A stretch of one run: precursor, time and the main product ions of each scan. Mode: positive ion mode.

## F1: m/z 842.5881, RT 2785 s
mz_values <- c(184.0205, 258.0546, 259.0608, 485.3707, 546.2159, 551.5992, 584.5722, 585.5367, 603.9547, 625.6328, 655.6613, 656.7301, 657.6140, 658.7092, 677.1743, 741.6426, 743.8484, 761.7717, 779.6663, 782.6915, 783.5940, 784.4672, 785.4248, 810.4000, 824.5679, 825.7010)
intensity_values <- c(2, 11, 2, 2, 2, 3, 6, 15, 2, 9, 8, 9, 100, 4, 2, 6, 4, 2, 4, 6, 3, 5, 2, 3, 14, 5)

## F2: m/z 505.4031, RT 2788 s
mz_values <- c(155.0448, 194.9260, 221.0808, 223.0376, 280.9973, 282.0055, 283.0596, 284.0091, 311.2133, 341.9142, 343.0271, 389.2664, 415.0933, 416.1191, 417.0346, 418.1185, 431.2392, 433.3003, 442.3344, 445.4312, 447.2924, 459.4533, 460.3398, 469.4377, 487.4689, 488.3022, 489.1442, 496.7379)
intensity_values <- c(7, 9, 13, 14, 51, 38, 87, 13, 8, 10, 16, 7, 6, 6, 46, 8, 8, 7, 16, 15, 19, 22, 78, 17, 100, 28, 38, 9)

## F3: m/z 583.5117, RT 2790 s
mz_values <- c(185.1361, 201.1929, 237.0515, 238.2483, 261.3211, 267.1911, 269.2433, 277.2606, 279.2879, 285.2744, 287.2076, 297.2105, 299.2725, 303.3073, 327.3201, 372.1039, 411.4137, 425.4976, 491.4895, 493.5726, 509.5705, 520.6016, 525.5840, 534.2104, 538.5769, 547.5641, 565.5173, 566.4492)
intensity_values <- c(4, 6, 4, 5, 5, 6, 19, 6, 100, 22, 8, 5, 4, 5, 4, 5, 5, 7, 32, 7, 18, 6, 5, 20, 6, 6, 61, 4)

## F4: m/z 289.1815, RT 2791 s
mz_values <- c(107.1232, 109.0540, 119.0516, 135.1247, 138.9999, 145.0450, 146.0148, 149.0334, 161.1918, 163.1190, 164.8552, 175.1438, 181.1966, 187.2013, 191.1846, 201.1878, 205.0745, 217.1407, 225.1196, 228.2277, 232.1290, 243.2340, 244.1863, 247.3109, 251.1008, 261.2736, 271.2753, 272.1802)
intensity_values <- c(16, 8, 6, 4, 4, 4, 6, 8, 5, 6, 10, 5, 5, 9, 6, 7, 6, 9, 17, 22, 5, 10, 15, 13, 4, 5, 100, 10)

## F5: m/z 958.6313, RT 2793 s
mz_values <- c(286.9268, 389.8787, 407.2609, 484.2805, 514.3018, 517.8392, 560.6195, 569.4833, 625.6609, 651.7054, 652.6757, 653.5918, 674.5938, 696.3341, 711.6310, 716.5544, 767.6271, 798.1580, 807.4677, 821.7747, 863.9373, 882.1650, 913.5927, 915.7086, 917.4766, 922.6881, 927.7345, 940.6511)
intensity_values <- c(9, 4, 5, 5, 5, 5, 7, 8, 4, 24, 26, 100, 8, 5, 6, 6, 4, 5, 5, 5, 9, 6, 10, 5, 5, 7, 6, 28)

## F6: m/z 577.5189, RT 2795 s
mz_values <- c(121.0969, 123.0051, 135.0251, 137.0102, 149.1144, 151.0211, 163.1154, 165.0073, 177.0697, 191.1890, 195.1420, 221.2287, 237.2393, 239.1789, 247.1924, 265.1899, 265.8900, 297.3087, 303.2392, 321.2597, 503.5037, 517.5784, 521.5939, 559.5743, 560.4697, 577.5247)
intensity_values <- c(1, 3, 3, 3, 3, 2, 2, 2, 1, 1, 1, 3, 1, 15, 6, 35, 1, 1, 1, 13, 7, 1, 1, 5, 1, 100)

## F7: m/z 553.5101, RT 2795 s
mz_values <- c(123.0721, 124.0545, 125.0760, 137.0621, 138.0873, 151.1364, 152.1336, 165.1443, 166.2169, 221.1852, 222.2766, 239.1688, 240.1823, 241.1570, 504.0559, 535.4733, 536.1994)
intensity_values <- c(12, 6, 7, 11, 5, 5, 4, 4, 4, 11, 9, 95, 100, 18, 5, 6, 5)

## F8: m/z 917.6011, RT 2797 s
mz_values <- c(194.9687, 219.2422, 469.3432, 470.3872, 564.3734, 591.9471, 611.8184, 612.5494, 629.6117, 632.4777, 658.5004, 686.3833, 732.6583, 742.4906, 743.5962, 745.5288, 764.5981, 777.5516, 782.5881, 798.7134, 799.5742, 817.6871, 852.5944, 857.5613, 872.5347, 873.4580, 898.8552, 899.7664)
intensity_values <- c(77, 29, 14, 48, 41, 14, 16, 24, 66, 17, 14, 42, 17, 25, 15, 14, 12, 20, 13, 14, 100, 15, 17, 19, 22, 15, 14, 39)

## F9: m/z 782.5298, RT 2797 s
mz_values <- c(101.0351, 102.0550, 103.0583, 184.0731, 185.0762, 189.9014, 214.9512, 264.8796, 338.8893, 369.9791, 379.3708, 492.4703, 510.4697, 566.4984, 584.5122, 611.6302, 713.9312)
intensity_values <- c(2, 43, 4, 100, 12, 2, 4, 2, 2, 2, 2, 5, 10, 3, 23, 3, 2)

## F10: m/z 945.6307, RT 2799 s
mz_values <- c(219.1277, 235.2002, 261.1303, 278.1282, 279.1184, 346.1544, 362.0950, 362.8184, 464.3165, 468.2744, 470.3455, 541.9514, 564.4615, 579.3588, 580.2913, 598.5795, 624.5214, 625.3772, 688.4563, 725.3826, 743.5643, 783.5159, 799.6384, 826.6534, 844.5443, 885.6810, 887.5619, 927.5615)
intensity_values <- c(32, 4, 6, 4, 26, 4, 34, 4, 4, 8, 5, 4, 10, 5, 8, 4, 100, 5, 5, 7, 4, 12, 15, 13, 5, 8, 4, 9)

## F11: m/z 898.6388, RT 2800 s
mz_values <- c(402.3445, 497.4348, 512.3069, 532.7628, 575.5962, 577.6111, 584.5576, 593.5238, 625.5981, 627.7229, 639.2412, 640.7477, 655.5499, 704.5546, 713.6647, 752.6438, 758.5355, 788.7302, 811.7346, 817.8788, 838.6791, 840.6049, 860.6973, 862.6167, 863.5839, 866.3872, 880.7478, 881.7091)
intensity_values <- c(11, 16, 41, 11, 11, 23, 16, 15, 11, 34, 28, 11, 12, 23, 65, 12, 12, 11, 11, 13, 29, 38, 11, 16, 16, 17, 100, 37)

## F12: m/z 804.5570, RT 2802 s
mz_values <- c(184.0067, 184.8083, 221.9716, 281.1310, 355.0682, 371.1143, 429.1489, 463.3640, 503.1136, 560.6202, 564.3740, 583.5681, 605.5411, 619.5780, 703.4966, 741.2734, 786.4930)
intensity_values <- c(100, 4, 39, 2, 2, 3, 3, 3, 5, 2, 9, 8, 7, 4, 40, 4, 6)

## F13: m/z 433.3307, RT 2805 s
mz_values <- c(83.0241, 85.0952, 99.0481, 127.0217, 141.0364, 148.9460, 208.9286, 210.9180, 268.9024, 275.0208, 275.9704, 289.0464, 293.0859, 307.0969, 319.0056, 320.8914, 322.8406, 345.0251, 359.3628, 370.1512, 373.2417, 377.0764, 388.0076, 415.4019, 416.3252, 417.0991)
intensity_values <- c(2, 32, 15, 57, 68, 16, 3, 4, 2, 100, 3, 97, 29, 23, 7, 39, 29, 3, 2, 3, 3, 2, 7, 14, 5, 3)

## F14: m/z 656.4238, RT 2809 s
mz_values <- c(387.1155, 443.1768, 499.2393, 555.3016)
intensity_values <- c(2, 21, 100, 13)

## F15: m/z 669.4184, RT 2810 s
mz_values <- c(416.1108, 430.9990, 432.0550, 473.0457, 474.1374, 481.5692, 484.4540, 490.1450, 503.0695, 504.1904, 506.1935, 521.3208, 522.0475, 534.1005, 544.4424, 557.2390, 563.1453, 564.1685, 571.6135, 605.7553, 606.6140, 609.4613, 610.8307, 611.5032, 623.4802, 624.4459, 651.3752, 652.4019)
intensity_values <- c(17, 54, 100, 19, 45, 9, 13, 11, 13, 39, 7, 8, 30, 12, 8, 7, 28, 57, 16, 9, 18, 8, 14, 38, 15, 34, 38, 9)

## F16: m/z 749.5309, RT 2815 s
mz_values <- c(183.9761, 185.0589, 364.3124, 365.2283, 390.3962, 438.4017, 492.1967, 493.3728, 496.5983, 564.6580, 576.6489, 577.5353, 578.5424, 639.6079, 651.5054, 662.1112, 686.4650, 689.4219, 690.5446, 691.4800, 704.6903, 707.4723, 713.7349, 714.7667, 731.4318, 732.3932, 733.3582, 740.7144)
intensity_values <- c(100, 13, 29, 8, 9, 9, 7, 11, 8, 17, 24, 94, 58, 7, 23, 7, 27, 21, 26, 38, 19, 7, 8, 11, 77, 13, 11, 7)

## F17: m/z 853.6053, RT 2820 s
mz_values <- c(324.2582, 350.3046, 361.3467, 387.2753, 496.3223, 522.3214, 542.2800, 568.3123, 609.5482, 808.5155)
intensity_values <- c(11, 10, 7, 7, 2, 4, 14, 13, 100, 27)

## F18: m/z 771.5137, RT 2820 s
mz_values <- c(194.9585, 515.2942, 554.5460, 577.5645, 578.5734, 599.5225, 600.5638, 617.5267, 753.5848)
intensity_values <- c(87, 4, 3, 75, 2, 100, 4, 9, 3)

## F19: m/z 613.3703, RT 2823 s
mz_values <- c(443.1763, 444.1798, 445.1832, 499.2393, 500.2424, 501.2459, 556.3049, 557.3082)
intensity_values <- c(3, 13, 16, 5, 50, 100, 3, 14)

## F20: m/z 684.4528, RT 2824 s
mz_values <- c(100.1125, 106.9458, 149.0449, 150.1645, 165.0415, 221.0846, 225.0431, 238.8127, 239.0939, 281.0518, 285.0098, 290.1065, 299.0624, 304.1301, 341.0180, 351.8434, 355.0699, 359.0284, 400.9823, 409.1724, 420.4314, 429.0879, 499.2397, 555.3016, 559.4872, 577.4911, 611.3624, 633.2298)
intensity_values <- c(6, 5, 26, 4, 4, 28, 29, 4, 16, 11, 20, 4, 8, 4, 60, 4, 50, 85, 13, 3, 4, 29, 100, 74, 8, 5, 17, 5)

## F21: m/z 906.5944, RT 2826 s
mz_values <- c(207.0244, 266.9431, 281.0328, 341.0040, 355.1147, 429.0704, 563.4414, 601.6449, 608.7956, 646.7082, 651.4052, 662.5559, 667.4392, 694.5371, 724.7738, 789.7640, 807.7175, 808.5247, 842.9401, 843.7213, 846.6620, 848.5536, 861.7139, 870.4298, 871.6948, 874.7146, 888.6292, 889.7286)
intensity_values <- c(11, 14, 22, 49, 98, 100, 11, 50, 13, 13, 17, 11, 11, 12, 13, 13, 13, 16, 16, 18, 18, 19, 18, 11, 11, 14, 93, 51)

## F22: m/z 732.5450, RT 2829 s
mz_values <- c(184.0102, 184.9442, 185.9647)
intensity_values <- c(100, 23, 10)

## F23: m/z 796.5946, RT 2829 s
mz_values <- c(95.0857, 97.1013, 109.1012, 121.1013, 123.1167, 135.1168, 184.0731, 239.2367, 240.2402, 265.2525, 266.2557, 313.2740, 314.2767, 315.2799, 339.2892, 340.2925, 341.2961, 552.5059, 577.5185, 578.5219, 579.5258, 625.5187)
intensity_values <- c(7, 3, 5, 3, 3, 3, 7, 3, 3, 5, 4, 4, 5, 2, 8, 5, 2, 5, 15, 29, 100, 6)

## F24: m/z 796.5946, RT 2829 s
mz_values <- c(552.5522, 577.6038, 578.5974, 579.5515, 580.4482, 625.5603)
intensity_values <- c(4, 16, 32, 100, 2, 12)

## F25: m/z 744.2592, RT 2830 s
mz_values <- c(184.0621, 223.0090, 280.9876, 297.0578, 340.9942, 355.0422, 371.0770, 429.0801, 445.1049, 519.1434, 651.0565, 665.9459, 667.1165, 681.1891, 684.5317, 726.5980)
intensity_values <- c(2, 3, 7, 5, 3, 24, 23, 100, 40, 5, 6, 3, 38, 34, 4, 2)

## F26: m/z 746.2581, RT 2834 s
mz_values <- c(106.0010, 141.1564, 175.9244, 184.0729, 205.1236, 295.1836, 301.0925, 337.9937, 343.2865, 348.9830, 380.3830, 509.6684, 519.2722, 564.6448, 575.5054, 577.4962, 744.2120)
intensity_values <- c(7, 7, 6, 100, 6, 6, 7, 6, 6, 7, 8, 7, 6, 6, 12, 14, 7)

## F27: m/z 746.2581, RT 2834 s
mz_values <- c(184.0514, 281.0397, 283.0745, 297.1699, 299.1121, 341.0068, 343.0648, 354.9940, 356.0595, 357.0159, 371.1546, 372.1456, 373.0500, 429.1427, 430.1430, 431.0627, 445.0570, 446.1526, 447.0927, 519.1935, 521.1813, 575.6356, 576.6670, 653.2277, 668.3544, 669.1453, 682.3599, 683.1915)
intensity_values <- c(6, 10, 4, 5, 3, 4, 3, 16, 9, 22, 15, 10, 14, 41, 46, 100, 20, 16, 40, 4, 10, 46, 3, 7, 13, 63, 4, 55)

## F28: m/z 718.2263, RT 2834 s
mz_values <- c(184.0916, 208.0710, 223.1189, 281.1475, 282.1346, 283.1342, 297.0838, 299.1141, 355.0840, 356.0990, 357.1788, 371.2583, 372.2200, 373.1033, 429.1430, 430.1214, 431.1763, 445.1981, 446.1246, 447.1198, 521.0946, 653.0636, 667.2175, 668.5773, 669.2273, 683.1980, 700.0450)
intensity_values <- c(6, 2, 3, 7, 4, 6, 4, 3, 13, 4, 13, 12, 10, 19, 37, 31, 79, 19, 17, 39, 4, 14, 3, 36, 100, 76, 4)

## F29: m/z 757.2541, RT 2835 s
mz_values <- c(110.8561, 138.9000, 174.7847, 184.0733, 185.0768, 186.0773, 233.9936, 343.8219, 376.0298, 640.6074, 643.6920, 750.6725)
intensity_values <- c(6, 4, 5, 100, 26, 14, 6, 6, 5, 6, 6, 6)

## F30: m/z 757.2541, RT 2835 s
mz_values <- c(184.0008, 185.0681, 186.0649, 331.3451, 369.2554, 509.5330, 531.3809, 561.2123, 573.5620, 574.6212, 577.4486, 578.6310, 585.4386, 616.4719, 623.6193, 648.5806, 650.5356, 652.2998, 663.5544, 675.5162, 694.2604, 697.4711, 698.4829, 712.5913, 721.8429, 738.5419, 739.5914, 740.3990)
intensity_values <- c(100, 15, 11, 3, 3, 3, 4, 3, 4, 3, 3, 3, 4, 3, 4, 3, 3, 6, 3, 3, 4, 30, 32, 5, 4, 6, 23, 6)

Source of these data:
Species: Mus musculus
Acquired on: LTQ Orbitrap Velos Pro
Sample: material: lung; method: lipidomics LC-MS/MS positive mode, LTQ Orbitrap Velos Pro; time: 2 days
Title: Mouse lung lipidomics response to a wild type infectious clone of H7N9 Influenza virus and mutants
